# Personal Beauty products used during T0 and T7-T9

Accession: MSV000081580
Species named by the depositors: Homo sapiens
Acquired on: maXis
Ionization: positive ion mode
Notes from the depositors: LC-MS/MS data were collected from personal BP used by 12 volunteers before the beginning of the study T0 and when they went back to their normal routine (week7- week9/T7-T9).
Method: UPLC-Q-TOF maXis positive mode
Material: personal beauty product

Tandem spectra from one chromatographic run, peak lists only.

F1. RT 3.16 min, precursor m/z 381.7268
> 30 % at m/z 89.0603 117.0920 133.0878 133.1087 136.0746 166.0878 177.1095 177.1311 179.1157 183.1019 188.1014 199.1240 210.1139 219.1266 233.0697 239.1484 240.1054 254.1484 258.2532 276.9296 299.0361 324.0493 329.1797 331.2208 334.9069 360.7404 362.2259 362.7330 363.3239 363.7295 371.2292 371.7311 372.1874 373.2126 373.7128 373.7384.

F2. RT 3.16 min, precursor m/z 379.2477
> 30 % at m/z 89.0563 177.1161 210.1104 214.0477 221.1393 251.0904 284.1516 298.1601 331.2190 337.1188 362.2216 362.2451 362.7303 363.2178.
10–30 % at m/z 90.0590 133.0887 134.0830 143.0349 144.0758 175.1023 188.1014 221.2209 222.1504 232.0723 232.1237 248.0060 250.0828 281.1803 313.2054 340.2285 355.0203 358.1925 359.2468 362.7633 370.7353 373.2083.

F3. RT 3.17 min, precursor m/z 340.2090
> 30 % at m/z 89.0595 133.0847 155.1018 177.1093.
10–30 % at m/z 90.0655 91.0674 95.0814 97.1061 102.0688 105.0310 111.0770 113.0594 124.0798 134.0876 146.0932 158.0907 159.0996 164.1058 168.1026 180.1308 199.1216 221.1396 243.1555 244.0025 283.1788 297.1689 297.6900 309.1900 314.2089 332.0281 340.2080.
≤ 10 % at m/z 151.0936 163.0760 217.0656 295.0924 331.2172.

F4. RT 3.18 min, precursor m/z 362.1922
> 30 % at m/z 89.0596 351.7040 362.1910.
10–30 % at m/z 89.0769 113.1355 133.0900 146.0944 155.0980 163.0803 164.1083 166.0871 169.0034 175.0971 177.1095 185.0709 188.1028 200.1318 211.1231 221.1382 232.0749 262.1172 274.0853 298.6753 303.2414 304.1040 309.0886 352.1942.
≤ 10 % at m/z 283.1740 338.6646.

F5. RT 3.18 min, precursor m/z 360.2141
> 30 % at m/z 89.0579 133.0855 144.0770 155.0955 166.0892 188.1030 210.1152 244.1485 254.1389 293.3295 309.1865 351.2013 351.6999.
10–30 % at m/z 80.0527 90.0637 102.0654 122.0217 151.1009 156.1048 163.0709 167.0938 168.1078 218.0979 221.1421 232.0760 232.1207 261.1364 277.0951 329.1880 335.1907 340.7054 341.2083 352.2092.

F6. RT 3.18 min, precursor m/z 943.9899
> 30 % at m/z 173.0748 943.9991.
10–30 % at m/z 173.0434 452.9623 498.4945 558.7999 562.9666 570.2729 627.9961 639.8836 687.7453 691.3002 736.1890 747.9240 765.1753 779.6562 801.1060 801.2692 863.2722 883.5706.
≤ 10 % at m/z 595.7599 595.9589 597.1436 597.4351 601.3531 649.1548 785.5513 883.9311 940.9658.

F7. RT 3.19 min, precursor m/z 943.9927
> 30 % at m/z 943.9885.
10–30 % at m/z 125.0332 190.0505 190.9560 281.9711 306.8943 424.3128 431.9513 509.2714 559.0305 561.2042 716.8780 781.9396 884.1620 922.0482 923.0325.
≤ 10 % at m/z 332.9127 577.0391 627.5082 823.4290 842.2520 856.2369 883.0924 941.6005.

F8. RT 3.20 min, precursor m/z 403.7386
> 30 % at m/z 89.0628 111.0058 117.0985 133.0885 133.1088 134.9477 146.0993 148.0013 166.0890 172.1007 177.1157 178.1142 195.1211 199.1263 210.1134 221.1391 232.1329 234.0815 239.1423 243.1618 254.1390 276.1529 296.1726 331.2463 359.1867 360.6953 363.2521 371.0953 373.0894 384.2386 389.0695 392.7576 393.2608 395.2265 395.7408 396.2270.

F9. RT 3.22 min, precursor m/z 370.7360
> 30 % at m/z 89.0592 133.0859 155.1002 177.1127 188.1025 199.1248 362.2208.
10–30 % at m/z 80.0528 102.0666 111.0707 111.0980 117.0932 124.0779 142.0927 144.0720 146.0930 147.0982 164.1033 166.0946 166.2136 167.0939 210.1134 221.1380 232.1311 239.1608 240.1548 243.1548 265.1638 298.1603 309.1871 320.1819 340.7166 351.2176 362.7238 363.2242.

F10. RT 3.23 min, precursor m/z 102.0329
> 30 % at m/z 79.0174 88.0244 97.0298.
10–30 % at m/z 99.9156.

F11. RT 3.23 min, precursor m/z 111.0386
> 30 % at m/z 87.0027 88.0209 90.0100 96.0112 99.0128 100.0669 102.0333.

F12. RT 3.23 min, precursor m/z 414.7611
> 30 % at m/z 84.9951 89.0595 124.0770 133.0887 144.0687 164.0982 178.1195 188.1015 189.0406 196.0803 199.1244 210.1279 221.1425 243.1463 243.1804 257.1427 262.1270 284.1283 309.1901 318.2036 324.1390 331.2173 337.1080 352.0862 359.1792 371.8693 371.9767 375.2043 381.2003 381.7124 385.2206 392.1813 392.6964 393.6985 397.0189 406.7668.

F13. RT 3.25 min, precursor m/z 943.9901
> 30 % at m/z 943.9948.
10–30 % at m/z 428.9734 436.9236 491.1849 641.7862 776.7950 797.7957.
≤ 10 % at m/z 442.4844 539.1588 566.9644 575.8984 622.2506 624.3997 653.3862 718.1028 722.2373 725.9927 798.4697 808.2230 813.0851 826.3238 851.7753 864.0847 892.8254 893.8295 894.9354.

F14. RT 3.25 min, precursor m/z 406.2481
> 30 % at m/z 87.0443 89.0585 102.0695 114.0000 133.0846 135.1024 155.1005 166.0878 177.1117 188.0988 195.1211 210.1106 221.1383 221.1679 233.0000 243.1463 250.1459 277.2177 285.0472 289.1128 299.0741 319.0020 329.0141 339.2247 351.7021 356.2577 386.7673 391.3944 395.2213 395.7286 396.2389 403.2901.
10–30 % at m/z 327.1920 348.9895 393.9707.

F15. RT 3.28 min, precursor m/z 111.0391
> 30 % at m/z 87.0009 88.0200 90.0062 99.0168.
10–30 % at m/z 98.9939.

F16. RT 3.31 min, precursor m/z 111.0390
> 30 % at m/z 87.0046 89.5109 90.5237 98.5110 99.0115 99.5304.
10–30 % at m/z 103.2861.

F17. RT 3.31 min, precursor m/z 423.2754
> 30 % at m/z 89.0581 90.0609 102.0694 111.0686 124.0797 129.1275 133.0845 144.0782 155.0955 177.1115 195.1238 199.1220 203.9919 210.1133 243.1400 244.1547 275.0307 296.1896 343.7910 357.2188 359.2393 362.1691 362.2335 406.2445 406.7485 407.2358 409.7229 414.7664 415.2611 416.2636 417.2389 417.7413.
10–30 % at m/z 232.1298 254.1389 271.9502 415.7608.

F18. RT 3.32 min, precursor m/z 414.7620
> 30 % at m/z 89.0582 99.0453 102.0694 133.0864 155.1023 177.1158 188.0987 195.1516 199.1234 227.0603 237.1298 311.2067 313.2195 314.1983 327.2098 328.2067 340.2102 343.1389 370.9497 406.2521 406.7500 413.2029.
10–30 % at m/z 142.0926 157.0874 175.1024 243.0501 243.1532 244.1516 247.0927 264.1520 265.1610 301.0299 313.1491 315.0517 335.2854.

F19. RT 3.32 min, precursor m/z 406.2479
> 30 % at m/z 89.0581 90.0628 133.0865 155.1013 177.1121 199.1263 283.1706.
10–30 % at m/z 102.0654 120.8431 131.0730 157.0825 164.1185 168.1078 179.1157 195.1169 204.9869 207.9949 219.1207 221.1345 239.1484 243.1555 282.8262 284.1852 293.8404 303.1860 309.1913 327.1990 332.2129 353.2113 367.9997 372.2181 373.1929 381.2043 391.2251 404.3485.
≤ 10 % at m/z 200.1852.

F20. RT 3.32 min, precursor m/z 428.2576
> 30 % at m/z 89.0581 124.0814 133.0861 188.1017 417.2342 425.7337.
10–30 % at m/z 87.0406 107.0680 108.0700 131.0457 134.0894 142.0428 144.0758 155.1062 164.1007 166.0920 177.1073 178.1061 199.1291 210.1194 212.1324 221.0288 221.1360 232.1255 243.1431 254.1421 255.1445 280.0082 303.1375 316.1712 402.8828 414.6833 417.7328 426.2347 426.2585.

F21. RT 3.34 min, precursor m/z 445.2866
> 30 % at m/z 102.0739 144.0782 159.9306 177.1152 216.8284 276.1560 428.2652 429.2737 439.2564 439.7520.
10–30 % at m/z 89.0590 133.0903 175.0970 188.0986 195.1182 221.1398 232.1348 234.8332 243.0655 244.1515 254.1484 265.1609 275.0108 282.1645 284.1784 287.1755 331.2171 344.1522 402.2980 415.2501 415.7729 422.1041 428.7639 436.7903 437.2433 437.7806.

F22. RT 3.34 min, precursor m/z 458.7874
> 30 % at m/z 89.0583 90.0609 124.0791 132.0123 132.0717 133.0880 161.1169 166.0905 177.1115 177.1549 188.1095 199.1204 210.1190 219.1238 221.1396 232.1358 243.1527 307.1588 317.7071 352.0076 364.8259 420.9898 425.2160 425.7247 436.2069 450.2696 451.2924.
10–30 % at m/z 174.0779 251.0205 265.1545 283.1797 287.1385 348.1547 394.2072 421.2264 450.7715.

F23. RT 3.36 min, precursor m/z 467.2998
> 30 % at m/z 95.0852 133.0867 160.0739 166.0853 177.1143 219.1172 230.1531 233.1333 254.1376 275.1163 276.1646 283.2274 295.6970 304.1039 373.0430 390.2661 397.2337 403.2299 450.2775 450.7751 452.2389 452.2769 458.7857 459.7759 461.2693 463.2718.
10–30 % at m/z 117.0919 198.0085 217.1388 221.1428 294.8908 298.6751 360.9443 413.8092 461.7755 462.2625.

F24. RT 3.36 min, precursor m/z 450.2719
> 30 % at m/z 89.0576 102.0674 124.0813 133.0852 134.0875 135.0931 145.0749 146.0896 155.0967 166.0858 177.1122 217.0744 221.1424 225.1083 232.1254 243.1585 298.1669 320.1853 351.7055 419.2377 425.3492 439.2722 439.7521 447.7254 448.2527.
10–30 % at m/z 269.0174 283.1705 339.2171 352.2128 398.2395 403.2418 403.8768 409.1314 435.2336 447.7337 447.7482.

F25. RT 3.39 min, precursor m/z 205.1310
> 30 % at m/z 178.1221 205.1333.
10–30 % at m/z 112.1165 181.9471 193.1268.
≤ 10 % at m/z 86.9601 87.0788 103.8891.

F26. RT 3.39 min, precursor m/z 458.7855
> 30 % at m/z 89.0584 91.0617 102.0695 133.0858 155.1005 166.0880 221.1420 222.1534 230.1411 233.0697 265.1708 271.0396 287.1723 327.1991 399.0891 406.2696 425.7225 450.2799 450.7714 451.2800.
10–30 % at m/z 98.8812 177.1134 199.1281 205.0154 303.0580 331.2172 358.9869 399.1805 456.8377.

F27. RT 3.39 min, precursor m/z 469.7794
> 30 % at m/z 89.0587 102.0688 124.0814 133.0869 177.1123 188.1044 199.1280 221.1379 232.1278 458.7921 461.2645.
10–30 % at m/z 80.9446 101.0617 117.0898 144.0782 168.1104 175.0945 202.1138 208.1412 239.1669 265.1608 266.1753 287.0274 287.1757 295.6903 406.2576 446.9154 450.2752 450.7638 451.2779 459.7764 460.2773 461.7734 467.2980 467.7886 469.7763.

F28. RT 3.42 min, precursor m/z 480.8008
> 30 % at m/z 87.0427 89.0600 90.0534 102.0715 111.0728 112.9918 124.0770 133.0864 166.0880 168.1078 177.1130 177.1338 188.0987 188.9613 199.1277 221.1381 222.1445 227.1083 243.1566 249.1752 251.0774 254.1422 259.0024 261.0025 262.1398 265.1708 277.0183 279.0118 281.0038 285.1747 296.9840 298.2460 458.2410 472.2782 472.7896 480.8004.

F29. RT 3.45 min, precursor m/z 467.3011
> 30 % at m/z 89.0594 133.0882 155.0992 177.1127 195.1210 221.1390 223.0141 232.1329 239.1434 259.0023 265.1610 266.1623 276.1554 277.0124 283.1740 298.1773 342.2115 353.2210 428.2694 450.2679 450.7719 458.7850 459.2821 461.7655.
10–30 % at m/z 102.0674 131.0935 134.0874 142.0879 149.0309 167.0219 207.0528 210.1076 219.1237 232.0147 386.9235 461.2651.

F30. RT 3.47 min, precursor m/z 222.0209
> 30 % at m/z 103.0519 107.0490 112.9911 114.9955 123.1156 128.0029 130.0006 131.0275 131.0434 139.0099 142.0215 148.0110 160.9909 167.0298 200.0081 201.0526 202.9767 216.0184 222.0177.
10–30 % at m/z 120.0555 141.0070 149.0140 166.9577 168.9569 200.9708 203.0476 204.0289 210.9874 213.0397 217.9834.

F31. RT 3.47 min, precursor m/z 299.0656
> 30 % at m/z 299.0661.
10–30 % at m/z 252.2063 257.2497.
≤ 10 % at m/z 95.0814 116.9651 149.0067 180.0215 223.0105 272.9741 275.2501 297.2513.

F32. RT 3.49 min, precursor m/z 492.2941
> 30 % at m/z 89.0601 133.0872 177.1127 210.1208 481.2976 483.2752.
10–30 % at m/z 80.0528 88.9119 95.0446 122.0634 124.0785 146.0939 164.1135 166.0854 176.9381 188.1023 199.1275 205.0126 221.1390 222.1377 232.1289 232.1632 236.0230 254.1358 261.0562 265.1685 298.1695 309.2089 321.2250 389.0538 439.2507 440.2374 440.7882 481.8133 483.7799 492.2912.

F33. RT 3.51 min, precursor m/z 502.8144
> 30 % at m/z 89.0590 133.0859 177.1116 221.1404.
10–30 % at m/z 102.0671 124.0834 144.0776 146.0925 155.0973 161.1156 166.0864 175.0945 188.1030 190.1245 194.1393 199.1280 222.1386 223.1577 232.1327 243.1521 254.1426 263.1707 265.1689 309.2285 404.0968 450.2690 461.7671 472.7994 473.0921 494.3105 494.8006 501.2636.

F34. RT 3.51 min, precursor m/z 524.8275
> 30 % at m/z 89.0598 133.0858 177.1115 221.1381 287.1790 524.8231.
10–30 % at m/z 107.0721 117.0896 122.0590 131.0707 155.0955 165.1056 175.0656 188.0933 199.1247 200.1206 210.1163 230.1532 231.0058 232.1238 248.9963 254.1421 265.1675 267.1882 276.1572 295.6835 298.1739 309.1747 353.2135 371.2239 485.2942 503.3087 513.7855 514.2857 516.3163 522.8053.

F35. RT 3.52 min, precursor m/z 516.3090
> 30 % at m/z 89.0589 133.0855 177.1123 188.1033 505.2900 505.7940 513.8130.
10–30 % at m/z 102.0665 111.0770 115.0722 117.0963 124.0816 131.0684 144.0782 144.1022 159.9634 166.0916 175.0931 199.1255 210.1128 221.1423 232.1270 254.1414 287.1449 299.1668 331.7022 364.7274 375.1772 388.1915 461.2887 463.2487 483.2949 485.3073 513.2783 514.2982.

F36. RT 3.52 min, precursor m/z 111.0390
> 30 % at m/z 79.0173 87.0064.
10–30 % at m/z 98.9287.

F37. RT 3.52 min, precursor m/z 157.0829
> 30 % at m/z 98.9801 126.0422 157.0843.
10–30 % at m/z 125.0043.
≤ 10 % at m/z 115.9675 125.0643.

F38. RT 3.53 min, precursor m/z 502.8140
> 30 % at m/z 89.0599 124.0780 133.0856 146.0944 166.0894 168.1078 177.1134 199.1204 221.1383 243.1573 265.1651 317.6965 327.1972.
10–30 % at m/z 86.9285 88.0498 102.0665 104.0452 131.0730 134.0869 164.1058 188.1014 230.1501 266.1784 283.1674 286.0784 300.1957 331.2316 332.2201 355.2188 371.2271 430.2463 442.2709 458.7814 464.7964 494.8040 502.8201.

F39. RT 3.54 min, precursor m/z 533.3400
> 30 % at m/z 89.0604 102.0694 133.0855 134.0883 177.1115 221.1407 524.8233 525.3336 527.3060 527.8104 533.3456.
10–30 % at m/z 118.0317 124.0784 131.0707 155.1004 166.0941 195.1313 196.0830 210.1204 243.1489 295.6902 339.7043 340.2138 367.2030 373.2159 383.8131 439.2450 480.7894 492.1411 516.8085 519.4922 523.5421 525.2398 525.9371 526.8265 528.3189.

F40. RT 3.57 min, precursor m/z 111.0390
> 30 % at m/z 79.0227 88.0219.
